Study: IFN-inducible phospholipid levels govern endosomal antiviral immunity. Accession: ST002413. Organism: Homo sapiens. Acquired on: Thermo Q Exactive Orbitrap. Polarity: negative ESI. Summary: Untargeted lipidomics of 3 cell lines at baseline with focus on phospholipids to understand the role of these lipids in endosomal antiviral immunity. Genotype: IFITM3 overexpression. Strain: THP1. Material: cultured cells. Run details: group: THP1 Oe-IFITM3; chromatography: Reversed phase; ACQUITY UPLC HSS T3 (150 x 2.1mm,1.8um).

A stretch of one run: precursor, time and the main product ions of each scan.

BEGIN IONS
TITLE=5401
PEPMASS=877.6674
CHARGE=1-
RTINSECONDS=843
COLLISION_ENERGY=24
61.9870 62
97.0297 17
112.9844 21
116.9276 100
116.9346 17
116.9714 48
158.9753 20
281.2494 52
367.0406 20
675.7211 33
686.3556 23
699.5586 40
742.6018 26
END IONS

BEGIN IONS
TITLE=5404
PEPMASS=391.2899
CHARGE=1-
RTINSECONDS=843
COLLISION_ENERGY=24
59.0125 100
END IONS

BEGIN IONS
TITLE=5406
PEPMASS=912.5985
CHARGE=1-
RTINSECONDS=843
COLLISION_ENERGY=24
92.0727 5
127.0004 100
281.2474 6
END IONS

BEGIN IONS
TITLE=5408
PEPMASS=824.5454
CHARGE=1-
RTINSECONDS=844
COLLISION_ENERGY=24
61.9870 100
92.0715 4
279.2341 27
281.2492 51
282.2539 11
283.2653 11
742.5373 15
END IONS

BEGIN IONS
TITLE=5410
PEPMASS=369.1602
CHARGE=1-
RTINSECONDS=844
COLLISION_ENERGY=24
61.9870 100
67.0114 33
92.0725 57
92.0773 48
99.0717 37
168.8064 46
291.8630 45
367.3589 57
END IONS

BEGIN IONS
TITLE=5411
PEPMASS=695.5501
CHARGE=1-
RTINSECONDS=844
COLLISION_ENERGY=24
83.0491 100
92.0749 18
277.2182 27
349.8546 16
438.1635 18
577.9154 16
END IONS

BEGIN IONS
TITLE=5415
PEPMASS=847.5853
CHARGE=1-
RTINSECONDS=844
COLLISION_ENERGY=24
61.9870 100
92.0754 4
112.9844 5
279.2335 9
280.2372 6
281.2493 40
282.2526 28
283.2575 7
771.5699 10
772.5829 7
END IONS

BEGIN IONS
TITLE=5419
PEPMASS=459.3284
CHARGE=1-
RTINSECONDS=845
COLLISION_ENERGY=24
51.0374 3
59.0787 3
92.0720 8
92.0771 5
103.9511 3
305.1999 4
459.3284 100
END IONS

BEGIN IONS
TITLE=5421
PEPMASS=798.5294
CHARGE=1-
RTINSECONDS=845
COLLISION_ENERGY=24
61.9869 23
92.0752 43
227.2590 10
244.7609 8
253.2177 72
255.2333 33
256.2400 9
279.2343 9
281.2495 100
282.2536 24
283.2644 26
411.3708 9
460.1006 9
478.1482 8
512.6183 9
716.5243 23
717.5298 17
END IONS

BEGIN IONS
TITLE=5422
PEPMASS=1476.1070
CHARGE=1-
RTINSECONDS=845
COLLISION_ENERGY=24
253.2179 68
254.2216 8
255.2334 26
279.2339 22
281.2494 100
282.2519 12
283.2647 30
551.3190 8
576.1265 7
588.5456 8
682.9019 9
716.5255 86
717.5306 10
742.5309 13
837.7587 9
END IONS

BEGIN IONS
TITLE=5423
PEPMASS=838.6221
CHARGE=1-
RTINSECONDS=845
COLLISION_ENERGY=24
61.9871 12
105.8783 8
121.0278 7
156.9761 8
255.2331 100
256.2374 10
257.2307 9
301.2182 24
303.2346 11
318.3124 8
329.2508 15
449.4337 9
557.4320 8
778.5831 32
779.5876 22
END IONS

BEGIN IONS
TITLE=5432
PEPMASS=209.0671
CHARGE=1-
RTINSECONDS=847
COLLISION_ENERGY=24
50.0447 8
59.0123 14
61.9870 14
76.9687 30
82.9747 9
97.9498 9
107.9253 13
112.9741 10
119.9616 23
164.8952 18
191.0562 33
193.1348 11
207.0123 18
209.0665 100
END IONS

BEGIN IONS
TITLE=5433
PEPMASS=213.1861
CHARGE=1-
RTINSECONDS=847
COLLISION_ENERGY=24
59.0126 7
61.9870 18
80.9310 6
108.8642 6
124.9574 12
168.9890 10
180.0331 17
197.9914 8
213.1859 100
END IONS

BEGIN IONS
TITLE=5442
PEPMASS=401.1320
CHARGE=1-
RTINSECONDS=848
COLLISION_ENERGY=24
61.9868 9
68.0232 8
92.0720 20
92.0779 16
148.9958 9
156.8365 9
191.2302 9
264.9991 10
269.0347 100
270.0370 12
284.1293 10
END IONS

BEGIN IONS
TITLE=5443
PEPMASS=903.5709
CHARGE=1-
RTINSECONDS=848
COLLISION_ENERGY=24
92.0730 24
116.9275 48
116.9715 50
117.0679 16
141.0154 40
142.9744 54
143.9910 100
281.2501 39
522.2629 19
689.7538 19
END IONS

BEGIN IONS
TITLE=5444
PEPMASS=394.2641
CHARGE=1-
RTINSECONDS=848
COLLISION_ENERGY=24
59.0125 100
60.0158 9
61.9869 28
92.0732 25
120.0873 6
311.1699 41
312.1743 9
313.1706 8
314.2252 7
325.1862 50
326.1901 13
END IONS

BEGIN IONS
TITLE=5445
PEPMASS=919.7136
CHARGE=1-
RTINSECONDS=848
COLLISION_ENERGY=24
115.9195 66
158.9750 100
281.2474 28
376.9265 27
396.3329 29
463.8422 24
639.3768 34
661.4939 29
741.6105 90
742.6134 44
END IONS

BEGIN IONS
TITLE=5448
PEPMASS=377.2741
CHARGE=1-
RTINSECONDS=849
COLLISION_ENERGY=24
77.0993 64
92.0722 100
118.0682 69
175.0934 70
364.0522 88
END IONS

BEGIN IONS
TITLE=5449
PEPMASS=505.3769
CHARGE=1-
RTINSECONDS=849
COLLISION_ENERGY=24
59.0125 100
459.3300 9
460.3284 5
END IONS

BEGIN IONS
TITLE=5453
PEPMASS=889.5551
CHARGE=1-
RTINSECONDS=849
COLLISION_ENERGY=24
61.9870 100
65.9491 8
68.0343 8
84.9901 7
92.0748 18
92.9205 9
102.9552 16
127.0003 100
128.0034 11
128.0343 9
128.9583 22
129.9749 88
146.9656 8
149.9232 9
238.1018 9
477.5174 11
565.3732 11
END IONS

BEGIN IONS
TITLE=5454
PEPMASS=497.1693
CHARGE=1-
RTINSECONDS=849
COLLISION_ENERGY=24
92.0747 56
135.1013 17
190.2324 17
251.0427 17
497.1697 100
END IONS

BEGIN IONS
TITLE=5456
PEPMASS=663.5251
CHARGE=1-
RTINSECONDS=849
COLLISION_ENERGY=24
51.2173 59
52.6444 68
55.1536 71
56.0959 71
59.5527 61
59.6100 67
62.2679 64
63.2729 65
66.7206 63
82.1189 72
82.8245 77
141.3143 77
242.4106 93
286.2102 94
612.6667 100
END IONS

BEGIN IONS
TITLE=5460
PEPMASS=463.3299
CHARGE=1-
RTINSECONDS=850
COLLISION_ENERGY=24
59.0126 100
61.9871 35
84.9271 7
98.1356 6
149.9174 7
156.9129 6
216.8906 7
349.0926 6
END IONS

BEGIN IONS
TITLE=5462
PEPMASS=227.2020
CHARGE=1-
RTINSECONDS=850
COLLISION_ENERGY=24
59.0124 13
61.9870 5
69.0658 3
92.0730 6
98.0237 3
183.1767 4
227.2018 100
END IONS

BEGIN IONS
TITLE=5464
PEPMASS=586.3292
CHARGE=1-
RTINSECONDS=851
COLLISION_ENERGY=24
61.9870 100
82.0407 6
88.0721 7
118.8599 8
125.8741 7
283.7445 8
359.7814 9
END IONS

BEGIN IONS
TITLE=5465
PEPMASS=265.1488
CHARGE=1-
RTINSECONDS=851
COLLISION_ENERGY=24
60.8895 10
112.9843 11
180.0337 19
189.1333 12
195.9418 14
265.1487 100
END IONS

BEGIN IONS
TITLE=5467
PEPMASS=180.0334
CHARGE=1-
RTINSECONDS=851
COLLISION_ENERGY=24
55.0285 7
59.0125 100
61.9870 24
79.9561 40
83.0238 26
91.9199 15
92.9278 10
112.9842 14
116.0708 41
170.9234 9
180.0333 73
END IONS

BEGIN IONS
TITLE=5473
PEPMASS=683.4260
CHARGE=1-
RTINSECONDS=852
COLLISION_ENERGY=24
51.0603 9
181.2358 11
248.1562 15
343.8499 13
395.3400 12
458.2896 14
505.3255 100
506.3232 55
516.5141 15
564.5414 14
637.4157 16
638.4164 14
END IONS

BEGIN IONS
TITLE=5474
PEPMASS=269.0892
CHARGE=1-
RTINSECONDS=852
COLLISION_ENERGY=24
59.0125 100
92.0759 19
134.1580 9
137.0298 9
176.8467 9
180.0071 10
209.0670 16
231.0287 9
236.0967 15
267.2327 17
END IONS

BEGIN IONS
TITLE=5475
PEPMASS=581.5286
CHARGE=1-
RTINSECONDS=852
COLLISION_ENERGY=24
92.0754 100
183.1180 21
234.8050 23
451.2451 27
END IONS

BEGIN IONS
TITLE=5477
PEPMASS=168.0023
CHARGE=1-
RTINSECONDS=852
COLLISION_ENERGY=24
59.0124 17
61.9871 81
65.0350 4
82.9434 5
83.0238 100
109.0398 6
125.0961 8
164.0985 5
END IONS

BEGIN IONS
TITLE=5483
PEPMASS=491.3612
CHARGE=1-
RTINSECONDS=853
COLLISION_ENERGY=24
92.0717 55
92.0766 100
120.9899 43
121.9767 46
127.9390 47
274.1773 46
419.6523 47
449.9929 54
473.1313 50
END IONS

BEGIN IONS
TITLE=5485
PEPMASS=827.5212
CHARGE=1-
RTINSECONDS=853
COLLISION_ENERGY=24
61.9871 60
83.0238 9
92.0768 23
255.2363 9
277.2182 24
279.2334 100
280.2374 17
281.2489 55
282.2527 12
283.2647 21
303.2317 10
305.2499 47
404.9823 8
523.7871 9
742.5358 13
754.5731 26
768.5526 10
827.5195 16
END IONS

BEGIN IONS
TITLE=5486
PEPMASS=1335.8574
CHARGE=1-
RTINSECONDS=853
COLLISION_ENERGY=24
92.0731 99
101.0225 18
113.0229 40
161.0448 50
179.0555 20
208.7838 22
221.0665 23
251.1293 21
587.3404 23
587.8443 23
646.6060 24
673.5866 22
1335.8629 100
END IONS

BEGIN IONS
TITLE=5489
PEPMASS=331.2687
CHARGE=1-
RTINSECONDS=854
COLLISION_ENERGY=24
69.0914 17
112.9845 21
234.9961 19
331.2676 100
END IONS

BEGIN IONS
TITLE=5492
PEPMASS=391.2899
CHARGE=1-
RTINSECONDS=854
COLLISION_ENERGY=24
59.0125 100
END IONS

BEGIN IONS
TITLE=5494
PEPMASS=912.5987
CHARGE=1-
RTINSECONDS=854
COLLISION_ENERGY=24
83.0238 6
92.0725 8
92.0773 4
127.0003 100
146.9654 7
671.6729 4
END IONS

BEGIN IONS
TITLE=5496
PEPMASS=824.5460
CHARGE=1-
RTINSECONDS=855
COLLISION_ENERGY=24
61.9870 100
92.0732 4
279.2332 36
280.2374 6
281.2492 26
282.2509 7
283.2642 8
742.5377 11
743.5395 6
END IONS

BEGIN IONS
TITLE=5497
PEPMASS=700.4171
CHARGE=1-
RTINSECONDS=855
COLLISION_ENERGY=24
59.0126 5
61.9871 85
92.0742 5
105.0459 6
127.0351 5
130.1213 4
201.8044 4
251.2026 8
255.2345 5
279.2336 100
280.2374 37
281.2466 8
400.6811 5
436.2815 7
485.9774 5
507.3236 6
520.5525 6
END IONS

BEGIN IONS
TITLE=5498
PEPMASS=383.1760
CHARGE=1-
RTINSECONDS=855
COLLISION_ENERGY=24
59.0125 100
92.0724 14
92.0771 8
192.9057 7
297.1533 17
323.1529 36
325.1852 8
381.3746 25
END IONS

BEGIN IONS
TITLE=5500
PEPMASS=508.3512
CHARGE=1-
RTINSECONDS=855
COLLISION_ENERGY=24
58.9190 9
59.0125 85
61.9870 100
62.0902 10
82.0083 9
207.1276 10
231.1222 13
402.8481 11
END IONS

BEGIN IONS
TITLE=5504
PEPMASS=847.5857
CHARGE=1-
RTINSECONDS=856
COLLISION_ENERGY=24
59.0124 6
61.9870 100
83.0238 4
112.9847 4
253.2173 8
279.2332 13
280.2378 6
281.2491 32
282.2529 21
283.2619 6
771.5714 6
772.5816 7
END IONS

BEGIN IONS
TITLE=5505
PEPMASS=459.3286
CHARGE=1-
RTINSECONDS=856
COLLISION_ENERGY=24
51.0375 4
92.0744 10
97.8898 4
99.1153 4
227.0076 3
277.1978 3
283.7993 4
312.1420 4
327.9449 3
459.3287 100
END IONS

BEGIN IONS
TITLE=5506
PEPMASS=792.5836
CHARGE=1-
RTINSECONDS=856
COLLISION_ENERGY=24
59.0124 10
61.9870 24
92.0721 7
92.0774 7
227.2015 6
241.2163 7
253.2181 13
255.2336 100
256.2372 12
267.2343 16
269.2487 19
277.2173 8
281.2485 7
283.2644 12
305.2511 8
329.2507 20
718.5411 11
732.5480 7
END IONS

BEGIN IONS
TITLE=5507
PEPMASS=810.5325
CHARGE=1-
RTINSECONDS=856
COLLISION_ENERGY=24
61.9869 38
92.0722 12
279.2330 100
280.2364 14
281.2491 97
282.2538 15
283.2650 49
303.2351 21
403.8098 11
444.0895 11
525.7590 11
742.5375 39
743.5457 15
END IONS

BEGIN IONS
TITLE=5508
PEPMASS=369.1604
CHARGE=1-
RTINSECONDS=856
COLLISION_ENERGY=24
61.9870 56
92.0758 100
140.9200 34
311.1697 77
367.3606 46
END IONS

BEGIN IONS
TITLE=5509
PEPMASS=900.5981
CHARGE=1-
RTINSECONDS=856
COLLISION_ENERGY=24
112.9845 71
127.0000 25
141.0164 100
173.1909 9
303.2352 12
END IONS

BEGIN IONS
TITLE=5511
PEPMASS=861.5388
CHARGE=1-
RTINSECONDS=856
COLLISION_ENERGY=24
61.9869 83
102.9555 46
127.0003 72
267.1434 21
281.0667 24
329.2494 100
330.2522 46
343.9239 24
345.3235 21
542.4883 23
576.6528 28
645.2678 22
698.0952 21
778.3188 22
861.5463 39
END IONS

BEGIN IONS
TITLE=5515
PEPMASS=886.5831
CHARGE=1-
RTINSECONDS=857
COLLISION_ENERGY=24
61.9870 7
92.0726 5
112.9845 6
127.0003 100
281.2490 4
END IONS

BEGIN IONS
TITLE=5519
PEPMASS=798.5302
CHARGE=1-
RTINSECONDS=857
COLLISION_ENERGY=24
61.9870 46
92.0725 32
92.0776 33
253.2182 100
255.2337 35
274.7555 19
281.2492 100
282.2521 36
283.2663 25
731.8907 21
END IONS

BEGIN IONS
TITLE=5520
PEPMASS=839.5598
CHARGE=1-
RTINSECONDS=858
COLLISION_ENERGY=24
61.9869 45
92.0759 36
255.2349 68
279.2325 27
301.2186 19
303.2348 37
305.2508 22
316.3238 16
329.2492 100
330.2528 27
402.3130 17
420.2764 16
452.6579 13
562.5987 13
778.5939 42
780.5934 20
END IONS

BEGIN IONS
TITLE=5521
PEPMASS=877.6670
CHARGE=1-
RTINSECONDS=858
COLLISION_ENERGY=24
61.9871 83
109.9458 32
116.9273 91
116.9711 100
158.9753 42
222.1820 36
281.2483 58
329.2492 65
513.5921 39
588.3857 49
615.1715 39
699.5660 79
741.6094 64
872.0404 45
END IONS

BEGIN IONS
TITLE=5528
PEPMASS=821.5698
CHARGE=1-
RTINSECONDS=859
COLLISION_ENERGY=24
61.9870 100
255.2344 10
256.2373 5
281.2493 32
282.2527 18
283.2582 4
745.5617 7
END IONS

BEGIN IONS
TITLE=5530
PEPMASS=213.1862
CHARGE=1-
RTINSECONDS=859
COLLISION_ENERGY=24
59.0124 19
61.9869 43
124.9581 18
168.9888 17
180.0338 22
197.9924 15
213.1857 100
END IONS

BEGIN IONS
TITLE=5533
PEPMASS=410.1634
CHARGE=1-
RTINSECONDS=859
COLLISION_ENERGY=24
67.9485 19
261.1409 19
267.0604 22
325.1850 100
326.1880 37
END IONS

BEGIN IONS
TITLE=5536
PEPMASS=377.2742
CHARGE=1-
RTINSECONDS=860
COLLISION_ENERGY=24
61.9870 73
78.9423 38
78.9473 40
92.0753 100
262.0212 50
END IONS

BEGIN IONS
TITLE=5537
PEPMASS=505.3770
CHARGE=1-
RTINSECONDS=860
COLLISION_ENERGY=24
59.0125 100
92.0738 7
445.3557 10
459.3265 15
460.3288 4
END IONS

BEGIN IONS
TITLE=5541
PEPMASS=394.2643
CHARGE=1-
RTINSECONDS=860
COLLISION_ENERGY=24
59.0126 100
60.0158 13
61.9871 58
77.0921 7
92.0725 9
124.0893 7
140.9916 8
171.1168 8
311.1697 55
312.1772 13
325.1855 77
326.1890 15
END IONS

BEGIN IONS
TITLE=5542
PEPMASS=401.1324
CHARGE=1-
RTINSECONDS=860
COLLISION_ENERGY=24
61.9870 13
85.8841 11
92.0729 34
97.8772 10
191.9310 10
269.0342 100
270.0375 18
END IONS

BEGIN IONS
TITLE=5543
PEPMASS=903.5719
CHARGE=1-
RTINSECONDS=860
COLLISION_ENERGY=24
83.0136 18
83.0239 23
92.0713 50
92.0772 43
97.0833 20
116.9709 20
141.0160 48
142.9743 42
143.9806 20
143.9904 100
186.7818 22
303.2341 22
643.7719 23
END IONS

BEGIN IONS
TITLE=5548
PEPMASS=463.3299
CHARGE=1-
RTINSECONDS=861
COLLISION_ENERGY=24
59.0125 100
61.9870 25
68.0578 5
97.9221 6
397.7356 6
435.8289 7
461.3357 10
END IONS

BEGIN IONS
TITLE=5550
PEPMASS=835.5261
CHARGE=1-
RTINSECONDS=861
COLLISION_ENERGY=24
61.9870 100
92.0745 8
254.2194 11
259.2446 12
277.7177 8
281.2498 19
282.2515 15
283.2636 17
303.2338 100
304.2385 26
305.2499 35
329.2486 13
464.3166 16
727.2483 9
750.5468 14
751.5499 11
768.5579 13
835.5270 13
END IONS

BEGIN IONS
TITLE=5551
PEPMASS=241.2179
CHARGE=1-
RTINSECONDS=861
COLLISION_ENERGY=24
50.0362 5
59.0124 27
61.9869 24
126.0634 5
144.1099 6
157.1618 5
197.1546 7
225.1509 8
234.9348 6
241.2174 100
END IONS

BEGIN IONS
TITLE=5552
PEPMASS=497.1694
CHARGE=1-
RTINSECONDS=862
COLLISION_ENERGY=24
57.1698 13
72.1942 14
78.6242 14
82.3693 14
92.0736 36
140.3376 15
141.5500 15
146.5288 16
291.2596 15
497.1677 100
END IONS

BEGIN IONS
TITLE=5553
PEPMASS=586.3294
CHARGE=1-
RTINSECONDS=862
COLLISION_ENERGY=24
61.9636 6
61.9870 100
92.0765 28
97.9562 6
461.3503 7
END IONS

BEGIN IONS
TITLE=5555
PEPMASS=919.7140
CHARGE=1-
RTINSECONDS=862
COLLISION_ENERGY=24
79.0176 15
115.9194 47
143.0602 16
146.9650 25
158.9743 50
305.2483 22
334.9607 17
355.9210 17
398.6948 17
741.6117 100
742.6147 38
END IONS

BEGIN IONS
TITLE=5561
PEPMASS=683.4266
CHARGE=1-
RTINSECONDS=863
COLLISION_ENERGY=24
78.0112 13
91.0517 13
91.9773 14
96.8840 13
204.2265 14
327.2597 15
372.1068 14
505.3210 100
506.3238 35
511.4883 15
638.4238 21
END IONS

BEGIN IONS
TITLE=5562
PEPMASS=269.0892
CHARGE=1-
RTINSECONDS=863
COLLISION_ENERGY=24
59.0126 100
61.9871 9
209.0664 12
232.0467 9
267.2330 15
END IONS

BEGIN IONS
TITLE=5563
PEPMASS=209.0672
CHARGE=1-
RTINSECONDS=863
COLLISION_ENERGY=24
59.0125 13
61.9871 23
76.9686 44
92.0751 22
97.8809 14
107.9256 19
119.9617 20
127.0004 29
164.8957 14
191.0566 41
207.0122 28
209.0668 100
END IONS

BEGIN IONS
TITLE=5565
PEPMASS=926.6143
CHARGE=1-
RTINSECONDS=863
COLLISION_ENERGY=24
89.1036 19
92.0746 59
112.9844 33
126.9998 23
141.0167 100
243.1414 18
331.9361 20
361.0900 19
549.7462 21
590.4178 25
744.1846 22
776.5726 26
END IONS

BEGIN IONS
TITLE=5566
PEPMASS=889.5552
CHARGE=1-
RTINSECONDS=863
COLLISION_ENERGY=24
61.9870 100
83.9942 16
102.9551 21
127.0003 99
128.9583 21
129.9748 71
238.2258 16
243.1417 16
249.7980 16
281.2523 22
803.1540 25
863.2408 21
END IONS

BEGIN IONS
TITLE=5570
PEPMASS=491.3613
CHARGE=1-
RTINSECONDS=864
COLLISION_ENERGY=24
61.9868 40
92.0751 100
282.8744 38
284.2811 47
288.0955 40
325.1864 39
END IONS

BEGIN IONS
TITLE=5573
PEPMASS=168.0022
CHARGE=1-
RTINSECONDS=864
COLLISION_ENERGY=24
57.0331 5
59.0124 15
61.9870 72
68.9946 4
83.0238 100
92.0717 9
92.0777 11
END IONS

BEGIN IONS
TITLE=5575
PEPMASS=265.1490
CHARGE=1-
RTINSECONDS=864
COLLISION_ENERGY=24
61.9869 23
96.9587 15
112.9843 15
180.0335 33
265.1487 100
END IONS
